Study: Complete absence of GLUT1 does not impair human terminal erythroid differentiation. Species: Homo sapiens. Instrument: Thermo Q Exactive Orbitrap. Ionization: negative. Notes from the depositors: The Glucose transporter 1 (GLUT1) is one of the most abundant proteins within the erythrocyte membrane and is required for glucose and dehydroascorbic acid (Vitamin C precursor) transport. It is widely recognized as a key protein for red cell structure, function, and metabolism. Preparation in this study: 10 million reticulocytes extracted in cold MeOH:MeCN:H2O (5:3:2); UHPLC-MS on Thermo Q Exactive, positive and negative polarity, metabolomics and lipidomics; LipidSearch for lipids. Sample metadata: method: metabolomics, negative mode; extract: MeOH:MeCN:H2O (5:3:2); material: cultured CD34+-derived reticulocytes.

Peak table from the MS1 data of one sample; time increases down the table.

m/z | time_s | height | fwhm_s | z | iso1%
90.026 | 163 | 7.8e3 | 6 | - | -
115.002 | 163 | 6.5e3 | 3 | - | -
221.081 | 163 | 6.0e3 | 7 | - | -
862.432 | 163 | 5.9e3 | 3 | - | -
714.508 | 163 | 5.3e4 | 17 | - | -
788.520 | 163 | 4.9e4 | 15 | - | -
741.527 | 163 | 3.8e4 | 17 | - | -
478.294 | 163 | 3.5e4 | 5 | 1 | 30
773.533 | 163 | 3.1e4 | 7 | - | -
586.355 | 163 | 1.5e4 | 11 | - | -
715.610 | 163 | 8.6e3 | 10 | - | -
159.047 | 163 | 8.1e3 | 6 | - | -
754.575 | 163 | 8.0e3 | 8 | - | -
734.554 | 163 | 5.4e3 | 3 | - | -
720.537 | 163 | 5.4e3 | 3 | - | -
571.512 | 164 | 5.0e4 | 2 | 1 | 44
584.383 | 164 | 7.7e3 | 5 | - | -
228.204 | 164 | 7.2e3 | 5 | - | -
393.301 | 164 | 2.0e4 | 2 | - | -
125.023 | 164 | 9.6e3 | 3 | - | -
92.926 | 164 | 9.4e3 | 16 | - | -
168.029 | 164 | 4.8e3 | 4 | - | -
703.598 | 165 | 6.2e4 | 32 | - | -
585.352 | 165 | 4.2e4 | 9 | - | -
437.327 | 165 | 2.8e4 | 2 | - | -
560.330 | 165 | 2.5e4 | 10 | - | -
715.511 | 165 | 2.4e4 | 17 | - | -
822.438 | 165 | 1.3e4 | 12 | - | -
663.487 | 165 | 1.2e4 | 14 | - | -
795.550 | 165 | 9.9e3 | 10 | - | -
845.610 | 165 | 8.4e3 | 11 | - | -
706.572 | 165 | 8.1e3 | 5 | - | -
327.254 | 166 | 9.2e3 | 3 | - | -
155.107 | 166 | 6.1e3 | 6 | - | -
248.080 | 166 | 5.6e3 | 3 | - | -
381.337 | 166 | 1.1e4 | 3 | - | -
508.340 | 166 | 1.2e4 | 9 | - | -
507.190 | 166 | 8.3e3 | 3 | - | -
433.263 | 166 | 7.9e3 | 10 | - | -
163.060 | 167 | 6.5e3 | 7 | - | -
199.006 | 167 | 6.3e3 | 2 | - | -
559.336 | 167 | 2.3e4 | 10 | - | -
772.528 | 167 | 1.9e4 | 12 | - | -
536.407 | 167 | 1.9e4 | 28 | - | -
530.325 | 167 | 1.4e4 | 4 | - | -
578.346 | 167 | 1.0e4 | 4 | - | -
255.196 | 167 | 7.9e3 | 8 | - | -
117.054 | 167 | 7.2e3 | 6 | - | -
590.338 | 167 | 6.8e3 | 8 | - | -
407.316 | 168 | 2.9e4 | 2 | 1 | 33
723.479 | 168 | 1.9e4 | 4 | - | -
672.452 | 168 | 1.5e4 | 8 | - | -
146.965 | 168 | 8.9e3 | 22 | - | -
171.065 | 168 | 7.6e3 | 19 | - | -
596.120 | 168 | 7.0e3 | 5 | - | -
383.316 | 168 | 5.8e3 | 3 | - | -
241.108 | 168 | 9.2e3 | 17 | - | -
101.059 | 168 | 8.6e3 | 8 | - | -
152.034 | 168 | 7.6e3 | 3 | - | -
150.001 | 168 | 1.1e4 | 56 | - | -
139.013 | 168 | 6.9e3 | 9 | - | -
147.027 | 168 | 6.3e3 | 4 | - | -
793.557 | 168 | 6.3e3 | 7 | - | -
243.160 | 168 | 6.1e3 | 5 | - | -
306.252 | 169 | 1.5e4 | 1 | - | -
539.325 | 169 | 8.0e3 | 17 | - | -
593.392 | 169 | 1.0e4 | 15 | - | -
212.998 | 169 | 8.6e3 | 10 | - | -
134.023 | 169 | 7.5e3 | 4 | - | -
130.943 | 169 | 7.2e3 | 5 | - | -
133.990 | 169 | 6.7e3 | 5 | - | -
231.175 | 170 | 9.0e3 | 2 | - | -
739.537 | 170 | 8.7e3 | 13 | - | -
168.029 | 170 | 7.6e3 | 8 | - | -
729.625 | 170 | 6.2e3 | 4 | - | -
153.091 | 170 | 5.1e3 | 4 | - | -
457.272 | 170 | 1.6e4 | 2 | - | -
436.283 | 170 | 1.1e4 | 5 | - | -
365.088 | 170 | 7.5e3 | 5 | - | -
146.023 | 170 | 4.6e4 | 43 | - | -
355.285 | 170 | 3.1e4 | 2 | - | -
392.319 | 170 | 1.3e4 | 17 | - | -
216.012 | 170 | 1.0e4 | 18 | - | -
225.149 | 170 | 9.6e3 | 5 | - | -
237.149 | 170 | 9.0e3 | 9 | - | -
213.055 | 170 | 6.9e3 | 2 | - | -
227.014 | 170 | 6.4e3 | 7 | - | -
136.039 | 170 | 6.3e3 | 11 | - | -
243.123 | 171 | 8.7e3 | 26 | - | -
255.087 | 171 | 8.1e3 | 6 | - | -
734.477 | 171 | 7.4e3 | 7 | - | -
68.013 | 171 | 5.5e3 | 5 | - | -
95.023 | 171 | 1.8e4 | 22 | - | -
475.390 | 171 | 1.7e4 | 8 | - | -
331.284 | 171 | 1.0e4 | 27 | - | -
476.385 | 171 | 9.8e3 | 10 | - | -
471.242 | 171 | 9.0e3 | 2 | - | -
595.372 | 171 | 8.7e3 | 12 | - | -
221.081 | 171 | 8.0e3 | 3 | - | -
199.097 | 171 | 7.5e3 | 10 | - | -
145.086 | 171 | 7.0e3 | 7 | - | -
341.269 | 172 | 4.0e4 | 3 | - | -
481.332 | 172 | 4.0e4 | 2 | - | -
547.421 | 172 | 2.0e4 | 8 | 1 | 42
696.455 | 172 | 1.3e4 | 14 | - | -
88.039 | 172 | 9.9e3 | 41 | - | -
139.014 | 172 | 9.8e3 | 13 | - | -
231.087 | 172 | 9.8e3 | 14 | - | -
405.304 | 172 | 9.2e3 | 5 | - | -
509.261 | 172 | 9.0e3 | 8 | - | -
303.233 | 172 | 8.4e3 | 6 | - | -
166.013 | 172 | 8.1e3 | 16 | - | -
135.049 | 172 | 7.8e3 | 14 | - | -
99.007 | 172 | 7.7e3 | 5 | - | -
112.039 | 172 | 6.7e3 | 13 | - | -
161.034 | 172 | 5.2e3 | 5 | - | -
211.133 | 172 | 9.9e3 | 28 | - | -
101.059 | 172 | 8.0e3 | 20 | - | -
240.076 | 172 | 7.7e3 | 12 | - | -
221.066 | 172 | 7.0e3 | 5 | - | -
409.254 | 172 | 6.9e3 | 4 | - | -
227.165 | 172 | 6.2e3 | 10 | - | -
399.322 | 173 | 2.8e4 | 2 | - | -
413.338 | 173 | 2.5e4 | 3 | - | -
231.175 | 173 | 6.8e3 | 2 | - | -
615.359 | 174 | 2.4e4 | 7 | - | -
431.211 | 174 | 1.9e4 | 8 | - | -
525.310 | 174 | 1.2e4 | 11 | - | -
271.228 | 174 | 1.1e4 | 2 | - | -
822.438 | 174 | 1.1e4 | 3 | - | -
742.501 | 174 | 9.1e3 | 6 | - | -
271.119 | 174 | 7.9e3 | 4 | - | -
150.008 | 174 | 7.6e3 | 2 | - | -
138.889 | 174 | 5.3e4 | 8 | - | -
118.898 | 174 | 3.3e4 | 6 | - | -
120.895 | 174 | 1.8e4 | 6 | - | -
427.219 | 174 | 1.8e4 | 2 | - | -
154.964 | 174 | 1.3e4 | 9 | - | -
201.076 | 174 | 1.1e4 | 21 | - | -
179.988 | 174 | 8.6e3 | 9 | - | -
287.114 | 174 | 7.8e3 | 13 | - | -
124.039 | 174 | 5.8e3 | 3 | - | -
257.139 | 175 | 8.0e3 | 11 | - | -
141.922 | 175 | 8.5e3 | 6 | - | -
118.028 | 175 | 7.4e3 | 2 | - | -
182.988 | 175 | 5.6e3 | 4 | - | -
397.254 | 176 | 2.9e4 | 5 | - | -
757.525 | 176 | 2.4e4 | 2 | - | -
457.257 | 176 | 1.8e4 | 5 | - | -
313.165 | 176 | 1.6e4 | 5 | - | -
731.436 | 176 | 1.6e4 | 4 | - | -
741.497 | 176 | 1.4e4 | 5 | - | -
462.299 | 176 | 1.2e4 | 6 | - | -
596.347 | 176 | 1.0e4 | 3 | - | -
421.226 | 176 | 1.0e4 | 6 | - | -
399.251 | 176 | 9.9e3 | 5 | - | -
593.392 | 176 | 8.0e3 | 3 | - | -
170.045 | 176 | 7.8e3 | 12 | - | -
573.310 | 176 | 6.7e3 | 2 | - | -
739.537 | 176 | 6.7e3 | 4 | - | -
420.153 | 176 | 6.0e3 | 3 | - | -
351.220 | 176 | 6.1e4 | 2 | 1 | 23
614.358 | 176 | 5.8e4 | 8 | - | -
729.625 | 176 | 4.4e4 | 2 | 1 | 42
301.238 | 176 | 3.9e4 | 2 | - | -
569.328 | 176 | 3.5e4 | 4 | - | -
441.263 | 176 | 3.1e4 | 7 | 1 | 43
755.526 | 176 | 2.8e4 | 5 | - | -
821.646 | 176 | 2.6e4 | 6 | 1 | 52
790.539 | 176 | 2.5e4 | 19 | - | -
337.236 | 176 | 2.4e4 | 3 | - | -
445.238 | 176 | 2.3e4 | 5 | - | -
353.163 | 176 | 2.0e4 | 2 | - | -
848.453 | 176 | 1.9e4 | 3 | 1 | 47
323.220 | 176 | 1.9e4 | 3 | - | -
571.326 | 176 | 1.8e4 | 3 | - | -
647.306 | 176 | 1.7e4 | 3 | - | -
483.278 | 176 | 1.7e4 | 4 | - | -
513.357 | 176 | 1.5e4 | 7 | - | -
529.280 | 176 | 1.5e4 | 3 | - | -
313.191 | 176 | 1.4e4 | 2 | - | -
515.281 | 176 | 1.3e4 | 7 | - | -
797.556 | 176 | 1.3e4 | 5 | - | -
236.096 | 176 | 1.1e4 | 10 | - | -
850.468 | 176 | 1.1e4 | 6 | - | -
665.316 | 176 | 1.1e4 | 4 | - | -
371.153 | 176 | 1.0e4 | 2 | - | -
495.318 | 176 | 9.7e3 | 2 | - | -
616.358 | 176 | 9.2e3 | 9 | - | -
267.143 | 176 | 8.8e3 | 6 | - | -
462.117 | 176 | 8.6e3 | 15 | - | -
471.273 | 176 | 7.9e3 | 5 | - | -
649.303 | 176 | 7.4e3 | 3 | - | -
299.149 | 176 | 7.3e3 | 11 | - | -
145.086 | 176 | 7.1e3 | 6 | - | -
479.118 | 176 | 6.0e3 | 2 | - | -
722.474 | 176 | 5.9e3 | 5 | - | -
293.180 | 177 | 4.4e4 | 5 | - | -
298.156 | 177 | 1.5e4 | 7 | - | -
125.899 | 177 | 1.4e4 | 18 | - | -
